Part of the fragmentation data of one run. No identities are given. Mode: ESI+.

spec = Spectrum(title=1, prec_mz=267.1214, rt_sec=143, mass=[267.119, 249.112, 249.138, 251.066, 133.028, 109.064, 191.183, 155.073, 203.031, 181.086, 193.091, 261.061, 249.075, 187.073, 215.017, 171.114, 239.166], rel=[9999, 5165, 1262, 1124, 1006, 986, 966, 907, 848, 769, 749, 710, 592, 513, 434, 296, 217])

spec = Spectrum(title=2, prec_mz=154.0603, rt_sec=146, mass=[125.062, 154.058, 105.028, 83.051, 109.063, 95.052, 137.102, 93.036, 125.039, 126.065], rel=[9999, 3643, 1599, 1208, 1171, 1153, 1115, 892, 725, 650])

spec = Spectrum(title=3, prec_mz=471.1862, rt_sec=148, mass=[471.182, 261.108, 233.074, 234.080, 184.039, 233.046, 245.075, 167.072, 181.071, 209.091, 283.130, 168.055, 271.065, 283.153, 436.117, 177.020, 209.067, 255.119, 263.097, 251.004, 239.087, 469.134, 299.150, 297.176, 243.097, 281.058, 234.022, 252.011, 451.164, 279.067, 299.126, 337.121, 171.035, 225.081, 210.084, 405.194], rel=[9999, 7636, 3003, 2876, 2746, 2715, 2333, 2173, 1981, 1916, 1885, 1853, 1853, 1756, 1725, 1661, 1661, 1661, 1661, 1629, 1598, 1598, 1565, 1533, 1501, 1501, 1470, 1406, 1406, 1373, 1341, 1341, 1310, 1310, 1278, 1278])

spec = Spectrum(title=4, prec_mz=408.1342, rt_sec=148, mass=[163.061, 117.064, 231.052, 357.052, 179.083, 245.060, 153.091, 213.064, 197.093, 143.037, 235.050, 211.129, 340.142, 406.182, 186.051, 265.328, 225.113, 350.187, 196.057, 183.096, 275.097, 357.233, 368.044, 268.076, 380.240, 391.155, 347.090, 358.250, 295.095, 349.174, 183.047, 167.056, 263.114, 240.122], rel=[9999, 9863, 9863, 9045, 8769, 8634, 8494, 8494, 8082, 7535, 7535, 7124, 7124, 6988, 6853, 6853, 6713, 6441, 6030, 5890, 5483, 5343, 5343, 5072, 4932, 4932, 4796, 4247, 4111, 4111, 3015, 2742, 2330, 2192])

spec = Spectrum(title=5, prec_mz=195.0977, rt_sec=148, mass=[195.102, 178.055, 177.075], rel=[9999, 1202, 1044])

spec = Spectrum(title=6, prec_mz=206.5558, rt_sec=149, mass=[189.107, 189.131, 166.094, 161.106, 171.091, 147.116, 149.100, 105.031, 119.126], rel=[9999, 6860, 6762, 5981, 5688, 5195, 4216, 3921, 1078])

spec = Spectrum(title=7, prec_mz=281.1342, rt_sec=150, mass=[281.135, 265.148, 247.245, 265.253, 143.087, 214.988, 97.105, 279.091, 185.141, 207.098, 233.111, 247.139, 121.105, 175.074, 89.123, 165.055, 157.123, 163.147, 169.164, 239.101, 99.005, 167.138, 205.174, 213.090, 223.069, 251.114, 189.055, 265.114, 237.016, 111.114, 187.115, 213.106, 263.112, 197.995, 247.222, 235.129], rel=[9999, 1128, 861, 582, 576, 521, 491, 479, 424, 394, 376, 376, 370, 370, 346, 340, 334, 334, 321, 321, 309, 297, 297, 291, 291, 291, 255, 249, 243, 230, 212, 206, 206, 194, 194, 182])

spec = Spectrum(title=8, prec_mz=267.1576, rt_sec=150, mass=[267.154, 249.107, 265.150, 249.067, 109.071, 231.132, 161.058, 232.134, 233.118, 232.099, 209.108, 187.074, 249.146, 251.121, 207.063, 265.076, 250.119, 159.075, 264.985, 125.094, 115.083, 195.131, 99.050, 184.052, 169.074, 175.077], rel=[9999, 4753, 2409, 2297, 1914, 1824, 1463, 1306, 1261, 1239, 1126, 1058, 1036, 1014, 991, 991, 969, 856, 810, 788, 743, 743, 721, 698, 586, 270])

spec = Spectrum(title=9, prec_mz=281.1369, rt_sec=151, mass=[281.136, 265.142, 265.119, 279.090, 176.037, 204.113, 220.113, 87.051, 109.105, 155.029, 212.017, 277.086, 199.070, 124.088, 153.123, 258.961, 181.119, 145.069, 279.140, 97.099, 177.133, 263.054, 165.090, 205.085, 217.092, 247.181, 245.818, 181.151, 223.054, 223.106, 141.051, 263.077, 195.186, 221.054, 263.143, 159.080], rel=[9999, 2086, 1747, 1337, 853, 832, 792, 771, 668, 658, 637, 627, 617, 596, 576, 576, 565, 545, 545, 534, 534, 534, 524, 524, 514, 514, 503, 493, 483, 452, 431, 431, 421, 421, 411, 380])

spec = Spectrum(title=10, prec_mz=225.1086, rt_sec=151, mass=[225.108, 99.047, 143.080, 207.147, 205.045, 207.057, 209.154, 149.099, 209.081, 182.913, 189.124, 183.087, 100.066, 134.974, 208.128, 207.115, 209.202, 169.076, 129.978, 179.120, 111.102, 208.104, 105.033], rel=[9999, 4033, 3606, 3091, 2790, 2705, 2661, 2617, 2575, 2403, 2146, 1974, 1931, 1888, 1846, 1803, 1673, 1588, 1545, 1459, 1416, 1116, 515])

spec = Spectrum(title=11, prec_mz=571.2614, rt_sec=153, mass=[263.151, 337.101, 365.130, 337.073, 227.129, 181.122, 264.155, 283.158, 263.104, 265.147, 209.105, 228.150, 163.111, 245.147, 447.071, 569.175, 337.029, 167.103, 163.070, 210.097, 474.911, 297.144, 325.197, 351.141, 191.105, 228.023, 263.072, 255.084, 93.069, 167.028, 245.120, 323.097, 289.050, 395.131, 402.107, 227.028], rel=[9999, 6215, 5756, 3420, 2467, 2385, 2302, 2055, 1842, 1694, 1514, 1496, 1481, 1299, 1299, 1266, 1184, 1102, 1069, 1069, 1069, 1053, 1053, 1053, 1036, 1036, 1036, 1003, 970, 954, 954, 954, 921, 921, 921, 904])

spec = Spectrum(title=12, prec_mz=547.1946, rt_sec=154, mass=[337.105, 338.111, 233.078, 339.099, 336.997, 338.068], rel=[9999, 1473, 1153, 521, 491, 336])

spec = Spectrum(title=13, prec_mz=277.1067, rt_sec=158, mass=[241.145, 209.074, 240.126, 259.072, 249.073, 227.133, 195.010, 203.134, 220.059, 125.093, 160.969, 183.067, 221.093, 233.159, 262.058, 260.104, 213.038, 215.026, 275.115, 213.111], rel=[9999, 6796, 6118, 5827, 5630, 5535, 5145, 5145, 5145, 4952, 4854, 4854, 3301, 3301, 3106, 2815, 2427, 2330, 2330, 1942])

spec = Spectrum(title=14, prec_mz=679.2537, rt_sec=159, mass=[365.135, 337.102, 366.135, 338.088, 677.252, 451.151], rel=[9999, 5068, 3066, 1078, 349, 318])

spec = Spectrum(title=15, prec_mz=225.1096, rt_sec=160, mass=[225.112, 209.158, 165.052, 109.105, 209.138, 99.045, 190.132, 111.056, 121.028, 179.110, 207.984, 213.053, 173.087, 153.031, 182.984, 165.087, 199.127, 119.091, 161.065, 121.002, 139.077, 149.062, 113.059, 167.043, 207.136, 127.063, 149.083, 143.106, 185.047, 119.060, 116.065, 153.088, 99.019, 101.062, 175.193, 208.063], rel=[9999, 3425, 2157, 2135, 1966, 1860, 1692, 1543, 1543, 1522, 1459, 1459, 1352, 1311, 1205, 1163, 1163, 1120, 1120, 1099, 1099, 1099, 1078, 1015, 994, 888, 888, 825, 825, 803, 782, 740, 613, 613, 275, 254])

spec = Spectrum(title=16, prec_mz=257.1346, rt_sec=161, mass=[257.138, 207.037, 239.091, 179.005, 108.050, 193.125, 105.031, 177.131, 180.109, 163.076, 215.021, 223.126, 177.005, 217.082, 246.107, 223.057, 233.013, 108.090, 239.130, 181.127, 186.036, 233.040, 252.049, 208.096, 179.106, 209.062, 209.153], rel=[9999, 1036, 1005, 973, 895, 879, 864, 848, 816, 801, 801, 769, 738, 691, 691, 659, 659, 612, 581, 549, 549, 518, 502, 471, 377, 345, 298])

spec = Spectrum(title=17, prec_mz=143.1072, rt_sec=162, mass=[125.095, 143.105, 97.101, 126.100, 80.039, 108.068, 107.084, 87.040], rel=[9999, 6327, 4123, 812, 352, 337, 316, 302])

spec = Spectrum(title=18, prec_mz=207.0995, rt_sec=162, mass=[207.097, 190.095, 105.036, 188.033, 101.090, 180.084, 192.117, 141.977, 194.090, 170.079, 191.135], rel=[9999, 972, 833, 792, 764, 722, 709, 695, 528, 514, 361])

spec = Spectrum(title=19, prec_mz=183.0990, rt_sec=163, mass=[183.098, 177.977, 178.985, 160.055, 176.986, 165.131, 123.079, 159.970, 165.008, 125.051, 108.093, 95.072, 165.087, 130.967, 165.047, 95.048, 154.023, 167.106, 136.111, 137.044, 174.998, 122.094, 122.110, 113.017], rel=[9999, 1589, 1246, 1192, 1178, 1082, 986, 986, 835, 822, 808, 795, 795, 753, 726, 685, 685, 603, 561, 507, 507, 452, 384, 192])

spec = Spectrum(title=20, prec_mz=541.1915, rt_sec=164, mass=[541.189, 329.083, 229.921, 481.182, 261.109, 399.056, 283.149, 185.050, 163.005, 255.082, 265.255, 367.156, 268.160, 273.104, 383.132, 281.122, 425.958, 284.156, 197.045, 377.179, 480.498, 192.103, 295.118, 165.023, 205.001, 281.142, 300.079, 379.205, 234.062, 251.128, 307.074, 311.121, 219.021, 317.212, 337.110, 523.271], rel=[9999, 3315, 3037, 2785, 2702, 2423, 2256, 1977, 1949, 1922, 1838, 1838, 1810, 1810, 1727, 1699, 1643, 1588, 1560, 1560, 1560, 1532, 1532, 1504, 1504, 1504, 1504, 1504, 1449, 1449, 1449, 1421, 1393, 1393, 1393, 1393])

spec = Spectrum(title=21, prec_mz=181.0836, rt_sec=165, mass=[181.082, 111.061, 109.101, 95.013, 99.029, 113.055, 95.974, 108.057, 107.091, 179.012, 173.038, 159.980, 141.962], rel=[9999, 2363, 2158, 1849, 1712, 1712, 1610, 1542, 1473, 1439, 1404, 1062, 445])

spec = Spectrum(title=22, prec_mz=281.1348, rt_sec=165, mass=[281.136, 265.244, 221.084, 165.093, 191.106, 265.137, 279.190, 215.060, 119.051, 199.136, 209.090, 251.067, 163.146, 127.003, 179.064, 121.104, 237.138, 229.124, 164.072, 147.096, 141.123, 179.129, 167.119, 213.158, 184.107, 166.087, 219.170, 247.132, 251.130, 265.072], rel=[9999, 1450, 1011, 915, 844, 773, 761, 725, 690, 690, 690, 677, 666, 654, 654, 642, 642, 618, 594, 571, 523, 523, 511, 511, 428, 416, 416, 416, 404, 226])

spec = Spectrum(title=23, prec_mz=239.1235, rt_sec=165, mass=[163.078, 239.126, 105.037, 161.088, 223.127, 221.108, 179.186, 99.047, 164.089, 179.106, 233.078, 175.073, 117.092, 162.941, 125.096], rel=[9999, 2469, 1898, 1632, 1489, 1266, 1224, 1041, 1020, 980, 857, 816, 735, 673, 408])

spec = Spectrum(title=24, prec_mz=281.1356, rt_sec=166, mass=[281.135, 279.155, 265.115, 247.134, 247.098, 178.995, 139.036, 211.084, 127.072, 191.029, 225.815, 203.094, 137.131, 225.112, 221.096, 95.088, 263.257, 135.123, 215.018, 121.094, 123.041, 279.197, 263.224, 167.157, 207.059, 265.087, 268.182, 247.233, 253.055, 239.051, 247.262], rel=[9999, 769, 652, 615, 579, 525, 507, 489, 480, 480, 443, 434, 425, 425, 398, 380, 380, 371, 371, 362, 344, 344, 317, 308, 308, 308, 290, 253, 244, 235, 235])

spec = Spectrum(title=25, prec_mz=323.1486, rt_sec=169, mass=[323.146, 305.155, 265.089, 283.274, 303.119, 187.077, 321.174, 233.056, 271.207, 275.146, 223.198, 101.060, 247.251, 277.083, 167.061, 245.088, 159.073, 184.139, 225.063, 287.185, 269.145, 285.893, 289.157, 160.972, 199.147, 213.992, 261.147, 283.144, 305.128, 206.065, 249.093, 265.249, 109.023, 248.248, 201.091, 205.129], rel=[9999, 1110, 771, 590, 574, 511, 503, 488, 472, 456, 441, 433, 417, 417, 401, 385, 378, 378, 378, 378, 370, 370, 362, 354, 354, 354, 354, 354, 354, 346, 346, 346, 338, 338, 330, 330])

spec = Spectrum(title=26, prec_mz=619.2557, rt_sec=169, mass=[619.249, 307.150, 337.100, 349.109, 323.145, 365.138, 473.214, 307.110, 305.165, 366.135, 289.017, 321.100, 268.139, 308.154, 309.142, 311.150, 381.108, 249.091, 245.898, 331.078, 306.048, 474.186, 289.043, 599.185, 395.143, 499.211, 457.145, 473.165, 311.115, 145.094, 331.099, 279.131, 500.982, 163.072, 232.071, 275.134], rel=[9999, 5429, 2156, 1697, 1605, 1542, 1394, 1009, 954, 954, 853, 844, 826, 798, 771, 771, 752, 734, 697, 651, 615, 605, 596, 587, 578, 569, 550, 550, 541, 532, 532, 523, 514, 495, 495, 495])

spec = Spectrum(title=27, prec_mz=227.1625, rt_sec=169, mass=[209.152, 211.127, 151.111, 209.108, 137.071, 99.084, 165.058, 163.005, 192.142, 191.093, 139.110, 166.104, 211.084, 158.099, 133.088, 218.982, 157.105, 182.091, 123.082, 210.163, 180.070, 182.049], rel=[9999, 3503, 2795, 2795, 2756, 2636, 2636, 2480, 2401, 2323, 2243, 2165, 2165, 2008, 1969, 1889, 1850, 1575, 1456, 1417, 1221, 630])

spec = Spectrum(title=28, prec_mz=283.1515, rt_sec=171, mass=[283.149, 123.040, 225.097, 183.109, 93.067, 181.059, 265.119, 265.236, 123.020, 168.075, 105.041, 101.064, 188.098, 265.153, 207.102, 251.093, 215.015, 259.065, 97.095, 167.144, 175.108, 211.059, 141.056, 151.147, 95.018, 89.063, 123.115, 266.142, 226.111, 224.095, 149.125, 163.155, 219.051, 266.253, 147.085, 241.103], rel=[9999, 5912, 2398, 1809, 1743, 1402, 1219, 1140, 1114, 1088, 970, 931, 917, 917, 865, 865, 852, 852, 839, 839, 839, 839, 826, 760, 747, 734, 734, 734, 721, 708, 629, 629, 629, 629, 590, 590])

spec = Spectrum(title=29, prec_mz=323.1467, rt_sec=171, mass=[323.146, 249.110, 305.134, 220.036, 265.233, 321.091, 215.021, 303.829, 97.067, 262.132, 321.113, 139.110, 247.104, 286.034, 159.073, 219.067, 259.138, 164.109, 193.126, 319.050, 181.152, 283.258, 177.116, 167.066, 197.014, 280.113, 153.129, 227.040, 283.021, 307.157, 265.076, 265.105, 321.135, 283.224, 321.174, 321.221], rel=[9999, 2137, 1885, 1540, 1517, 1517, 1471, 1310, 1196, 1196, 1196, 1172, 1172, 1172, 1127, 1127, 1127, 1103, 1103, 1103, 1080, 1080, 1034, 989, 965, 965, 920, 920, 920, 920, 897, 873, 828, 804, 804, 804])

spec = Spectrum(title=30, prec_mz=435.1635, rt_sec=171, mass=[417.151, 181.046, 233.078, 235.098, 167.068, 371.139, 234.086, 399.137, 263.096, 207.101, 252.085, 251.073, 418.155, 187.080, 245.021, 433.214, 168.078, 180.999, 186.079, 203.074, 253.104, 339.119, 251.122, 265.118, 337.111, 347.077, 218.122, 357.124, 93.056, 321.130, 209.116, 293.114, 187.040, 333.123, 157.995, 235.067], rel=[9999, 9237, 8744, 7548, 5639, 4904, 3923, 3896, 3325, 3269, 3105, 3051, 2971, 2425, 2234, 2152, 2098, 1988, 1935, 1908, 1908, 1908, 1853, 1853, 1853, 1853, 1826, 1771, 1744, 1716, 1689, 1689, 1662, 1634, 1608, 1608])

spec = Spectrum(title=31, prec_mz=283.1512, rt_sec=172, mass=[265.135, 283.150, 181.045, 281.129, 266.143, 239.150, 124.094, 99.045, 265.263, 105.035, 173.011, 80.017, 123.041, 207.118, 265.075, 95.052, 139.108, 203.184, 181.162, 266.261, 149.036, 127.105, 137.136, 237.020, 255.030, 264.113, 149.132, 116.108, 121.034, 161.016, 173.123, 83.047, 247.201, 199.150, 221.052, 264.172], rel=[9999, 7514, 5078, 4973, 2204, 2127, 2051, 1974, 1974, 1871, 1871, 1769, 1743, 1743, 1692, 1640, 1640, 1640, 1615, 1615, 1589, 1564, 1564, 1564, 1564, 1564, 1538, 1512, 1512, 1435, 1410, 1384, 1359, 1333, 1333, 1333])

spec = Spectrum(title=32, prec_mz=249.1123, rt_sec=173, mass=[249.109, 159.070, 231.090, 99.037, 193.076, 117.052, 189.089, 131.090, 141.091, 158.071, 189.114, 160.056, 187.076, 160.993, 187.052, 147.043, 161.086, 206.093, 217.070, 224.939, 217.106, 146.076, 218.099, 243.016, 173.050, 184.001, 156.061, 188.076, 215.056, 230.133, 175.073, 233.090], rel=[9999, 1059, 773, 592, 565, 529, 516, 495, 467, 453, 432, 390, 376, 369, 369, 348, 348, 341, 341, 341, 327, 320, 320, 314, 307, 307, 293, 293, 265, 258, 209, 195])

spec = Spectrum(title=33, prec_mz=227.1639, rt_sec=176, mass=[209.152, 109.099, 127.112, 191.141, 133.101, 209.114, 151.111, 208.143, 210.161, 99.043, 121.095, 128.117, 151.075, 175.097, 183.077, 99.072, 217.080, 174.139, 107.076, 211.079, 93.068, 123.076, 95.079, 119.061, 149.135, 197.062, 153.103, 184.066, 181.041, 169.130, 149.113, 210.824, 148.106, 193.117, 153.091, 173.121], rel=[9999, 4992, 4370, 2702, 1775, 1682, 1457, 1205, 1139, 1033, 980, 967, 887, 848, 808, 795, 755, 715, 702, 702, 676, 676, 649, 649, 649, 649, 636, 622, 609, 583, 569, 556, 530, 530, 517, 490])

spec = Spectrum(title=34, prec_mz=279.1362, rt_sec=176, mass=[237.080, 105.034, 142.018, 261.130, 176.113, 179.136, 233.028, 213.068, 191.080, 217.175, 161.094, 237.121, 203.109, 245.114, 250.079, 219.093, 220.090, 263.116, 163.066, 181.052, 185.097, 249.061, 197.121, 195.106, 252.048, 233.123, 255.063, 174.143, 258.092, 199.166, 135.070, 226.096, 170.099, 171.113, 179.093, 261.891], rel=[9999, 9791, 9471, 8312, 7999, 7895, 7159, 7055, 6840, 5895, 5788, 5788, 5579, 5579, 5472, 5052, 5052, 4843, 4736, 4736, 4736, 4736, 4631, 4316, 4211, 4104, 4104, 4000, 4000, 3895, 3788, 3788, 3579, 2106, 1790, 1158])

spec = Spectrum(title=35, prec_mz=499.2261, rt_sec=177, mass=[337.103, 338.105, 181.051, 185.122, 199.059, 267.146, 268.149, 261.114], rel=[9999, 2136, 1088, 673, 561, 546, 407, 311])

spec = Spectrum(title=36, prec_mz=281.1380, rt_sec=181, mass=[281.141, 99.042, 121.024, 199.095, 105.028, 265.157, 247.135, 263.093, 83.082, 131.082, 130.845, 157.832, 263.126, 269.080, 95.084, 177.079, 223.091, 125.097, 165.031, 239.066, 143.110, 245.225, 163.032, 137.026, 149.061, 237.050, 268.053, 227.207, 111.113, 245.142, 265.128, 178.124, 204.099, 267.090, 152.039, 205.121], rel=[9999, 3559, 3288, 3220, 2881, 2780, 2678, 2541, 2272, 2272, 2169, 1898, 1864, 1864, 1797, 1797, 1763, 1728, 1728, 1728, 1694, 1694, 1661, 1627, 1627, 1627, 1627, 1593, 1559, 1559, 1559, 1526, 1526, 1457, 1390, 1390])

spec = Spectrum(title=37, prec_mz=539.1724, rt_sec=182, mass=[539.170, 337.091, 329.087, 267.079, 355.153, 330.095, 338.109, 409.097, 255.127, 181.048, 233.064, 267.146, 325.157, 330.057, 537.245, 97.027, 396.079, 348.134, 365.135, 257.018, 318.095, 492.189, 197.031, 235.114, 497.086, 300.060, 312.127, 225.098, 308.111, 207.099, 265.146, 281.129, 329.126, 508.504, 211.067, 223.125], rel=[9999, 4201, 3122, 3049, 2286, 2230, 1859, 1821, 1784, 1672, 1543, 1431, 1338, 1319, 1283, 1245, 1245, 1227, 1227, 1208, 1208, 1189, 1171, 1134, 1078, 1059, 1041, 1022, 1022, 1003, 1003, 1003, 985, 985, 967, 967])

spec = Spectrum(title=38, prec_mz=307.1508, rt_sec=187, mass=[307.152, 305.142, 165.085, 105.031, 305.100, 245.081, 195.183, 255.132, 181.081, 255.173, 175.053, 187.101, 127.095, 254.145, 162.852, 127.031, 189.164, 249.168, 270.219, 297.748, 233.170, 261.047, 289.078, 261.031, 211.069, 245.164, 207.084, 263.020, 151.062, 303.072, 180.076, 245.202, 289.126, 165.013, 290.221, 289.145], rel=[9999, 1089, 206, 196, 188, 178, 139, 136, 131, 129, 126, 126, 124, 124, 121, 111, 108, 108, 106, 106, 103, 103, 103, 100, 98, 95, 90, 90, 88, 88, 85, 85, 85, 75, 75, 70])

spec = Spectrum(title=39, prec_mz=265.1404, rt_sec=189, mass=[265.139, 209.120, 205.083, 249.148, 173.063, 249.114, 223.098, 217.087, 229.144, 233.080, 129.065, 167.108, 222.028, 263.102, 249.069, 207.138, 236.098, 191.104, 258.204, 190.069, 149.090, 123.072, 204.972, 106.005, 247.127, 139.115, 187.075, 111.082, 197.112, 230.102, 76.027, 247.018, 174.062, 161.107, 247.055], rel=[9999, 461, 389, 235, 212, 178, 137, 123, 112, 88, 87, 85, 83, 81, 75, 74, 72, 71, 69, 68, 66, 64, 60, 59, 59, 57, 57, 55, 54, 53, 52, 52, 51, 50, 50])

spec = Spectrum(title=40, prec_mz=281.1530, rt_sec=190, mass=[107.048, 187.115, 147.077, 133.057, 259.087, 188.116, 161.096, 98.976, 159.118, 207.032, 134.064, 245.150, 268.090, 129.089, 185.036, 183.093, 241.226, 162.103, 265.132, 187.071, 169.066, 221.125, 97.104, 181.087, 148.082, 159.077, 177.004, 265.251, 263.141, 149.086, 160.085, 135.106, 199.065, 169.030, 263.233, 279.103], rel=[9999, 7202, 2769, 2577, 1414, 1375, 1346, 1010, 932, 923, 875, 846, 836, 817, 817, 808, 731, 702, 692, 683, 664, 664, 654, 654, 625, 615, 596, 596, 586, 567, 558, 548, 548, 519, 519, 519])

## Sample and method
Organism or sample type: Homo sapiens
MS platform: maXis
Preparation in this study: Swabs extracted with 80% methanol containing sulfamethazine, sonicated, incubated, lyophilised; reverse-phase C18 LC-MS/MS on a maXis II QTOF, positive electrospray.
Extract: 80% methanol
Material: skin swab
Treatment: decomposition of donor body outdoors
Clinical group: deceased
Method: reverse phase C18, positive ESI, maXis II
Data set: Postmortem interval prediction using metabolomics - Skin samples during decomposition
